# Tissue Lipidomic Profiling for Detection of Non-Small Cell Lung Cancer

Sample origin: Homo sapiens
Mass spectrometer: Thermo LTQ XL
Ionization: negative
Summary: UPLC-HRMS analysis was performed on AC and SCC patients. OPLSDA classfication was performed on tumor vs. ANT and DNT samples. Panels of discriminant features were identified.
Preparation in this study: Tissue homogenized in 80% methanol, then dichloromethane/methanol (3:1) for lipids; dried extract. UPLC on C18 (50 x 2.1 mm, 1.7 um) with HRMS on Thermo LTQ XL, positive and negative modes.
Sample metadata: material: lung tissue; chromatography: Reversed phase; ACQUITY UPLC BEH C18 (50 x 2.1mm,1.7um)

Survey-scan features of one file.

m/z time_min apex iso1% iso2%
600.3678 1.52 1.9e6 28 -
327.2333 1.52 1.7e6 - -
801.4937 1.52 1.4e6 - -
589.3630 1.52 1.4e6 30 -
358.2424 1.52 1.3e6 24 -
863.4591 1.52 1.2e6 - -
425.2846 1.52 1.1e6 - -
369.3011 1.52 1.1e6 - -
183.1745 1.52 1.1e6 - -
115.0023 1.52 1.1e6 - -
321.2107 1.52 1.0e6 - -
710.3793 1.52 9.5e5 - -
303.2331 1.55 1.8e7 22 7
181.0709 1.55 1.3e7 7 -
532.3031 1.55 6.9e6 33 4
450.2993 1.55 4.6e6 24 -
173.0082 1.55 4.2e6 5 -
279.0893 1.55 3.0e6 11 -
325.1845 1.55 2.3e6 - -
297.2435 1.55 1.8e6 21 -
507.3142 1.55 1.6e6 26 -
849.4946 1.55 1.5e6 45 -
195.0503 1.55 1.4e6 - -
400.2858 1.55 1.3e6 33 -
349.2420 1.55 1.2e6 - -
407.2570 1.55 1.1e6 26 28
834.4755 1.55 1.0e6 45 -
799.4785 1.55 1.0e6 - -
371.1366 1.58 6.5e6 14 4
818.4834 1.58 4.0e6 39 16
800.4736 1.58 2.6e6 - -
330.2441 1.58 2.2e6 25 -
341.1260 1.58 1.9e6 14 -
370.1404 1.58 1.9e6 - -
662.3888 1.58 1.7e6 42 -
323.0792 1.58 1.7e6 - -
132.0290 1.58 1.4e6 - -
938.5171 1.58 1.2e6 60 23
822.4235 1.58 1.1e6 67 -
249.0786 1.58 9.8e5 - -
